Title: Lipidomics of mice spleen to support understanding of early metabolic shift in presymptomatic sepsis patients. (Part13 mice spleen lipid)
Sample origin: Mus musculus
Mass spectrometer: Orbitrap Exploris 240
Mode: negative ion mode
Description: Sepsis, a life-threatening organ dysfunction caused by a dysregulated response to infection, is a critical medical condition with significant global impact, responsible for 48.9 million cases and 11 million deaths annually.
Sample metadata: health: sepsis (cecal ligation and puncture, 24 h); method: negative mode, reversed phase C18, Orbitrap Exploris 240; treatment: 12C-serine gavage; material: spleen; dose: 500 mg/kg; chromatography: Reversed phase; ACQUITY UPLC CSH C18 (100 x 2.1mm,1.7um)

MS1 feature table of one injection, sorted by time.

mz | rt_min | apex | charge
618.477 | 4.79 | 2.1e5 | -
857.116 | 4.79 | 1.8e5 | -
925.140 | 4.81 | 2.3e5 | -
918.168 | 4.81 | 2.1e5 | -
918.032 | 4.82 | 6.3e5 | 1
942.068 | 4.82 | 5.2e5 | -
879.156 | 4.82 | 3.0e5 | -
909.059 | 4.82 | 2.9e5 | -
857.518 | 4.82 | 2.6e5 | 1
917.167 | 4.82 | 2.2e5 | -
916.089 | 4.82 | 1.3e5 | -
920.029 | 4.84 | 8.9e5 | 1
905.062 | 4.84 | 5.0e5 | -
907.060 | 4.84 | 4.3e5 | -
923.028 | 4.84 | 3.4e5 | -
893.152 | 4.85 | 1.9e5 | 1
928.065 | 4.85 | 1.2e5 | -
695.130 | 4.87 | 2.5e5 | 1
294.885 | 4.90 | 1.4e5 | -
903.980 | 4.91 | 7.0e5 | 1
963.991 | 4.91 | 1.8e5 | 1
950.119 | 4.91 | 1.5e5 | -
808.036 | 4.91 | 1.2e5 | -
779.116 | 4.92 | 9.3e5 | 1
857.131 | 4.92 | 8.4e5 | 1
877.113 | 4.92 | 6.3e5 | 1
806.135 | 4.92 | 5.2e5 | 1
938.090 | 4.92 | 4.4e5 | 1
934.066 | 4.92 | 4.2e5 | -
935.067 | 4.92 | 4.0e5 | 1
869.009 | 4.92 | 3.2e5 | 1
965.988 | 4.92 | 2.6e5 | 1
699.094 | 4.92 | 2.6e5 | -
930.064 | 4.92 | 2.6e5 | 1
974.020 | 4.92 | 2.5e5 | 1
700.095 | 4.92 | 2.2e5 | -
919.166 | 4.92 | 2.1e5 | 1
939.013 | 4.92 | 1.9e5 | 1
873.008 | 4.92 | 1.9e5 | 1
913.015 | 4.92 | 1.7e5 | -
701.093 | 4.92 | 1.7e5 | 1
581.050 | 4.92 | 1.5e5 | -
717.106 | 4.92 | 1.4e5 | 1
949.120 | 4.92 | 1.4e5 | -
845.533 | 4.94 | 8.8e5 | 1
653.089 | 4.94 | 1.8e5 | 1
787.147 | 4.94 | 1.6e5 | -
937.014 | 4.94 | 1.6e5 | 1
948.119 | 4.94 | 1.4e5 | -
879.037 | 4.94 | 1.4e5 | -
912.015 | 4.95 | 1.8e5 | -
800.142 | 4.95 | 1.6e5 | 1
799.140 | 4.96 | 1.9e5 | -
818.065 | 4.96 | 1.9e5 | 1
920.031 | 5.01 | 1.6e5 | -
566.443 | 5.02 | 1.7e5 | 1
848.057 | 5.03 | 1.4e5 | 1
848.544 | 5.07 | 1.7e5 | 1
849.111 | 5.10 | 1.3e5 | -
917.098 | 5.10 | 1.2e5 | 1
803.105 | 5.11 | 2.1e5 | 1
817.157 | 5.11 | 1.5e5 | 1
850.112 | 5.11 | 1.3e5 | 1
999.130 | 5.11 | 1.3e5 | 1
821.533 | 5.12 | 8.7e5 | 1
953.121 | 5.12 | 3.0e5 | 1
588.467 | 5.12 | 2.4e5 | 1
788.074 | 5.13 | 2.0e5 | 1
720.079 | 5.13 | 1.4e5 | 1
745.502 | 5.13 | 1.2e5 | 1
563.129 | 5.14 | 6.6e5 | 1
728.107 | 5.14 | 5.7e5 | 1
764.037 | 5.14 | 4.9e5 | 1
695.995 | 5.14 | 3.7e5 | 1
738.135 | 5.14 | 3.3e5 | 1
693.997 | 5.14 | 3.1e5 | 1
769.147 | 5.14 | 2.3e5 | 1
712.058 | 5.14 | 2.1e5 | 1
702.030 | 5.14 | 1.6e5 | 1
662.083 | 5.14 | 1.6e5 | 1
623.168 | 5.14 | 1.4e5 | -
747.114 | 5.14 | 1.3e5 | 1
667.135 | 5.16 | 8.5e5 | 1
718.047 | 5.16 | 5.3e5 | 1
754.008 | 5.16 | 2.8e5 | 1
709.181 | 5.16 | 2.2e5 | 1
745.113 | 5.16 | 2.1e5 | -
461.116 | 5.16 | 2.1e5 | -
774.065 | 5.16 | 2.0e5 | 1
746.113 | 5.16 | 1.6e5 | -
203.074 | 5.16 | 1.6e5 | -
579.161 | 5.16 | 1.6e5 | 1
727.033 | 5.16 | 1.5e5 | 1
758.004 | 5.16 | 1.4e5 | 1
672.099 | 5.17 | 3.3e5 | -
671.099 | 5.18 | 4.6e5 | -
905.114 | 5.18 | 2.8e5 | 1
881.518 | 5.18 | 2.7e5 | 1
673.098 | 5.18 | 2.6e5 | 1
914.009 | 5.18 | 2.4e5 | 1
859.131 | 5.18 | 1.6e5 | 1
769.502 | 5.19 | 3.0e5 | 1
996.095 | 5.19 | 1.4e5 | 1
926.049 | 5.19 | 1.3e5 | 1
838.011 | 5.24 | 4.3e5 | 1
842.006 | 5.24 | 1.7e5 | 1
755.115 | 5.25 | 3.3e5 | 1
829.980 | 5.25 | 2.4e5 | -
830.115 | 5.25 | 2.2e5 | -
829.115 | 5.25 | 2.2e5 | -
827.983 | 5.25 | 1.6e5 | 1
831.978 | 5.25 | 1.3e5 | -
824.544 | 5.27 | 3.5e5 | 1
848.039 | 5.27 | 1.5e5 | 1
891.008 | 5.28 | 3.9e5 | 1
833.035 | 5.29 | 6.3e5 | 1
901.039 | 5.29 | 3.3e5 | 1
928.014 | 5.29 | 2.4e5 | 1
638.832 | 5.29 | 2.3e5 | -
227.494 | 5.29 | 1.5e5 | -
632.493 | 5.29 | 1.5e5 | -
915.019 | 5.29 | 1.4e5 | -
203.087 | 5.30 | 1.1e6 | -
802.121 | 5.30 | 6.5e5 | 1
831.112 | 5.30 | 6.3e5 | -
815.141 | 5.30 | 5.5e5 | 1
203.074 | 5.30 | 4.9e5 | -
876.038 | 5.30 | 4.5e5 | 1
653.089 | 5.30 | 4.1e5 | 1
866.008 | 5.30 | 2.7e5 | 1
201.071 | 5.30 | 2.2e5 | -
895.010 | 5.30 | 2.0e5 | -
828.153 | 5.30 | 1.7e5 | 1
903.117 | 5.31 | 2.6e5 | 1
745.550 | 5.32 | 6.0e5 | 1
930.013 | 5.32 | 2.7e5 | 1
902.114 | 5.32 | 2.3e5 | -
907.534 | 5.32 | 1.9e5 | -
865.103 | 5.32 | 1.6e5 | -
938.044 | 5.33 | 1.6e5 | -
839.505 | 5.34 | 1.8e5 | -
848.544 | 5.35 | 3.0e5 | 1
799.140 | 5.35 | 1.7e5 | 1
828.479 | 5.36 | 1.2e5 | 1
898.559 | 5.39 | 7.7e5 | 1
934.082 | 5.39 | 1.2e5 | 1
748.513 | 5.41 | 2.1e5 | 1
827.226 | 5.41 | 1.3e5 | 1
1007.148 | 5.42 | 7.7e5 | 1
803.105 | 5.42 | 7.0e5 | 1
956.151 | 5.42 | 5.2e5 | 1
1028.049 | 5.42 | 5.2e5 | 1
929.132 | 5.42 | 4.9e5 | 1
842.127 | 5.42 | 4.7e5 | 1
1020.018 | 5.42 | 3.6e5 | 1
785.180 | 5.42 | 3.6e5 | 1
1018.020 | 5.42 | 2.6e5 | 1
820.073 | 5.42 | 2.4e5 | 1
1438.302 | 5.42 | 2.2e5 | 1
1038.078 | 5.42 | 1.6e5 | 1
876.153 | 5.42 | 1.4e5 | 1
741.213 | 5.42 | 1.4e5 | 1
830.104 | 5.42 | 1.3e5 | -
812.042 | 5.43 | 9.6e5 | 1
872.053 | 5.43 | 2.1e5 | 1
846.154 | 5.43 | 1.6e5 | 1
835.047 | 5.43 | 1.4e5 | 1
939.160 | 5.43 | 1.4e5 | 1
882.080 | 5.43 | 1.4e5 | 1
845.076 | 5.44 | 2.5e5 | 1
215.868 | 5.48 | 4.3e5 | -
205.840 | 5.48 | 4.2e5 | -
229.920 | 5.48 | 2.4e5 | -
209.834 | 5.48 | 1.5e5 | -
832.513 | 5.50 | 3.9e5 | 1
884.054 | 5.50 | 1.7e5 | -
987.476 | 5.52 | 2.1e5 | 1
249.978 | 5.53 | 8.9e5 | -
235.926 | 5.53 | 8.3e5 | -
239.949 | 5.53 | 4.4e5 | -
225.897 | 5.53 | 4.0e5 | -
903.114 | 5.53 | 3.9e5 | 1
894.084 | 5.53 | 3.4e5 | 1
902.113 | 5.53 | 3.3e5 | -
217.866 | 5.53 | 3.1e5 | -
352.853 | 5.53 | 3.0e5 | -
893.085 | 5.53 | 2.7e5 | -
205.988 | 5.53 | 2.0e5 | -
887.062 | 5.53 | 1.8e5 | -
231.918 | 5.53 | 1.7e5 | -
231.932 | 5.53 | 1.7e5 | -
313.968 | 5.53 | 1.3e5 | -
305.936 | 5.53 | 1.2e5 | -
789.144 | 5.54 | 5.0e5 | 1
798.529 | 5.54 | 3.5e5 | 1
876.038 | 5.54 | 2.7e5 | 1
925.505 | 5.54 | 2.5e5 | 1
901.038 | 5.54 | 2.0e5 | 1
806.135 | 5.55 | 1.1e6 | 1
203.087 | 5.55 | 2.8e5 | -
928.015 | 5.55 | 2.3e5 | 1
833.035 | 5.55 | 2.2e5 | 1
815.138 | 5.55 | 2.1e5 | 1
729.177 | 5.55 | 1.9e5 | -
1055.463 | 5.55 | 1.3e5 | -
831.112 | 5.56 | 2.4e5 | -
203.082 | 5.56 | 1.6e5 | -
802.122 | 5.56 | 1.4e5 | -
671.099 | 5.56 | 1.4e5 | 1
873.997 | 5.57 | 3.0e5 | 1
891.008 | 5.57 | 1.7e5 | 1
732.482 | 5.59 | 1.5e5 | -
303.939 | 5.63 | 1.5e5 | -
1018.020 | 5.66 | 2.9e5 | 1
884.054 | 5.66 | 1.5e5 | -
1009.132 | 5.67 | 1.1e6 | 1
1028.049 | 5.67 | 8.7e5 | 1
931.130 | 5.67 | 4.0e5 | 1
929.132 | 5.67 | 3.5e5 | 1
1020.018 | 5.67 | 3.4e5 | 1
849.111 | 5.67 | 1.5e5 | 1
321.904 | 5.67 | 1.2e5 | -
1007.148 | 5.68 | 9.0e5 | 1
956.153 | 5.68 | 5.4e5 | 1
1038.077 | 5.68 | 4.6e5 | 1
1013.491 | 5.69 | 1.9e5 | 1
263.889 | 5.69 | 1.4e5 | -
1081.478 | 5.69 | 1.3e5 | 1
219.845 | 5.70 | 7.6e5 | -
833.518 | 5.70 | 4.3e5 | 1
951.521 | 5.70 | 2.7e5 | 1
257.819 | 5.70 | 2.3e5 | -
255.822 | 5.70 | 2.2e5 | -
504.135 | 5.70 | 1.3e5 | -
493.242 | 5.71 | 3.2e5 | 1
492.109 | 5.71 | 1.8e5 | 1
821.533 | 5.71 | 1.7e5 | -
221.842 | 5.72 | 4.9e5 | -
299.002 | 5.72 | 2.7e5 | -
804.479 | 5.72 | 1.6e5 | 1
874.560 | 5.73 | 1.1e6 | 1
744.139 | 5.73 | 8.9e5 | 1
789.144 | 5.73 | 5.2e5 | 1
810.508 | 5.73 | 4.8e5 | 1
760.492 | 5.73 | 3.3e5 | 1
502.138 | 5.73 | 2.0e5 | -
780.116 | 5.73 | 1.8e5 | -
954.131 | 5.73 | 1.6e5 | -
868.004 | 5.73 | 1.5e5 | 1
806.138 | 5.73 | 1.3e5 | -
858.070 | 5.73 | 1.2e5 | -
829.115 | 5.75 | 9.9e5 | 1
857.131 | 5.75 | 6.5e5 | 1
210.950 | 5.75 | 5.9e5 | -
848.040 | 5.75 | 4.8e5 | 1
859.114 | 5.75 | 3.5e5 | -
880.030 | 5.75 | 3.1e5 | -
781.113 | 5.75 | 2.2e5 | 1
779.116 | 5.75 | 2.2e5 | -
797.533 | 5.75 | 1.6e5 | -
892.531 | 5.75 | 1.5e5 | 1
801.119 | 5.75 | 1.3e5 | -
838.011 | 5.76 | 4.9e5 | 1
221.025 | 5.76 | 3.8e5 | -
870.001 | 5.76 | 2.1e5 | 1
855.132 | 5.76 | 2.1e5 | 1
747.116 | 5.76 | 2.0e5 | 1
261.892 | 5.76 | 2.0e5 | -
727.107 | 5.76 | 1.7e5 | 1
932.150 | 5.76 | 1.7e5 | -
917.098 | 5.76 | 1.5e5 | 1
880.152 | 5.76 | 1.5e5 | 1
346.018 | 5.76 | 1.4e5 | -
858.528 | 5.76 | 1.3e5 | -
655.067 | 5.76 | 1.2e5 | -
774.529 | 5.77 | 8.8e5 | 1
863.162 | 5.77 | 6.9e5 | 1
817.158 | 5.77 | 4.4e5 | 1
952.051 | 5.77 | 3.1e5 | 1
944.020 | 5.77 | 2.7e5 | 1
979.130 | 5.77 | 2.5e5 | 1
919.074 | 5.77 | 1.6e5 | 1
937.998 | 5.77 | 1.5e5 | 1
942.022 | 5.77 | 1.5e5 | -
853.136 | 5.77 | 1.5e5 | -
854.135 | 5.77 | 1.4e5 | -
943.023 | 5.78 | 1.7e5 | -
207.837 | 5.81 | 4.0e5 | -
935.125 | 5.82 | 2.0e5 | 1
952.139 | 5.82 | 1.8e5 | -
1020.018 | 5.83 | 8.8e5 | 1
956.151 | 5.83 | 7.2e5 | 1
929.132 | 5.83 | 6.8e5 | 1
1018.020 | 5.83 | 6.0e5 | 1
1038.078 | 5.83 | 6.0e5 | 1
849.111 | 5.83 | 2.4e5 | 1
985.050 | 5.83 | 1.3e5 | 1
965.156 | 5.83 | 1.3e5 | 1
1066.025 | 5.83 | 1.2e5 | 1
808.513 | 5.86 | 7.2e5 | 1
733.550 | 5.86 | 2.7e5 | 1
788.073 | 5.87 | 6.4e5 | 1
778.044 | 5.88 | 1.1e6 | 1
770.013 | 5.88 | 3.2e5 | 1
768.016 | 5.88 | 2.4e5 | 1
741.154 | 5.89 | 1.3e5 | 1
798.101 | 5.89 | 1.3e5 | 1
859.533 | 5.90 | 9.0e5 | 1
900.575 | 5.91 | 1.4e5 | 1
939.161 | 5.93 | 3.6e5 | 1
909.549 | 5.93 | 2.2e5 | 1
758.497 | 5.94 | 8.9e5 | 1
832.112 | 5.95 | 2.4e5 | -
928.015 | 5.95 | 2.1e5 | 1
671.100 | 5.95 | 1.8e5 | -
833.035 | 5.95 | 1.4e5 | 1
341.049 | 5.96 | 3.0e5 | -
802.122 | 5.96 | 2.9e5 | -
892.088 | 5.96 | 2.5e5 | 1
905.977 | 5.96 | 2.1e5 | 1
1487.284 | 5.96 | 1.7e5 | 1
888.061 | 5.98 | 1.0e6 | 1
833.110 | 5.98 | 2.9e5 | 1
868.532 | 5.98 | 2.8e5 | 1
891.009 | 5.98 | 2.5e5 | 1
816.141 | 5.98 | 2.3e5 | -
877.039 | 5.98 | 2.1e5 | -
930.502 | 5.98 | 2.0e5 | 2
914.011 | 5.98 | 2.0e5 | 1
866.009 | 5.98 | 1.9e5 | 1
903.981 | 5.98 | 1.8e5 | 1
901.037 | 5.98 | 1.7e5 | 1
826.063 | 5.98 | 1.4e5 | 1
831.112 | 5.99 | 3.0e5 | -
815.140 | 5.99 | 2.2e5 | -
930.014 | 5.99 | 2.1e5 | 1
876.039 | 5.99 | 1.9e5 | -
903.115 | 5.99 | 1.8e5 | 1
835.033 | 5.99 | 1.7e5 | 2
229.874 | 5.99 | 1.5e5 | -
672.100 | 5.99 | 1.3e5 | -
805.113 | 5.99 | 1.3e5 | -
219.892 | 6.00 | 1.2e5 | -
256.955 | 6.04 | 5.2e5 | -
954.124 | 6.04 | 3.1e5 | 1
204.974 | 6.05 | 1.5e5 | -
846.010 | 6.06 | 3.8e5 | 1
878.124 | 6.06 | 2.5e5 | -
880.120 | 6.06 | 2.1e5 | 1
914.054 | 6.06 | 1.3e5 | -
817.151 | 6.07 | 4.3e5 | 1
874.099 | 6.07 | 3.9e5 | 1
828.562 | 6.07 | 3.1e5 | 1
844.014 | 6.07 | 2.5e5 | 1
918.547 | 6.08 | 5.0e5 | 1
980.517 | 6.08 | 3.3e5 | -
773.203 | 6.08 | 2.0e5 | -
854.494 | 6.08 | 1.8e5 | -
825.548 | 6.10 | 3.4e5 | -
683.172 | 6.11 | 5.0e5 | 1
972.096 | 6.11 | 4.0e5 | -
1027.116 | 6.11 | 2.9e5 | -
639.127 | 6.11 | 1.6e5 | -
997.161 | 6.12 | 4.2e5 | -
921.103 | 6.12 | 3.7e5 | 1
596.121 | 6.12 | 1.7e5 | -
946.203 | 6.13 | 7.2e5 | -
736.492 | 6.13 | 6.7e5 | 1
898.202 | 6.13 | 4.8e5 | 1
989.208 | 6.13 | 4.4e5 | 1
999.161 | 6.13 | 3.5e5 | -
859.534 | 6.13 | 2.9e5 | -
820.512 | 6.13 | 1.8e5 | -
1018.084 | 6.14 | 5.3e5 | 1
203.074 | 6.14 | 4.7e5 | -
991.192 | 6.14 | 4.0e5 | 1
912.194 | 6.14 | 3.1e5 | -
973.098 | 6.14 | 2.7e5 | -
965.108 | 6.14 | 2.6e5 | -
962.132 | 6.14 | 2.1e5 | -
939.160 | 6.15 | 1.1e6 | 1
784.512 | 6.15 | 3.4e5 | 1
953.176 | 6.15 | 3.3e5 | -
655.158 | 6.15 | 3.1e5 | -
932.134 | 6.15 | 3.1e5 | -
243.053 | 6.15 | 2.8e5 | -
227.492 | 6.15 | 2.6e5 | -
502.859 | 6.15 | 1.9e5 | -
945.203 | 6.16 | 8.1e5 | -
902.215 | 6.16 | 5.6e5 | -
923.105 | 6.16 | 4.0e5 | -
1015.166 | 6.16 | 3.3e5 | -
201.071 | 6.16 | 3.2e5 | -
913.192 | 6.16 | 3.0e5 | 1
956.128 | 6.16 | 2.7e5 | -
745.504 | 6.16 | 2.3e5 | -
1000.159 | 6.16 | 2.0e5 | -
803.105 | 6.17 | 5.5e5 | 1
911.194 | 6.17 | 3.9e5 | -
1026.114 | 6.17 | 2.9e5 | -
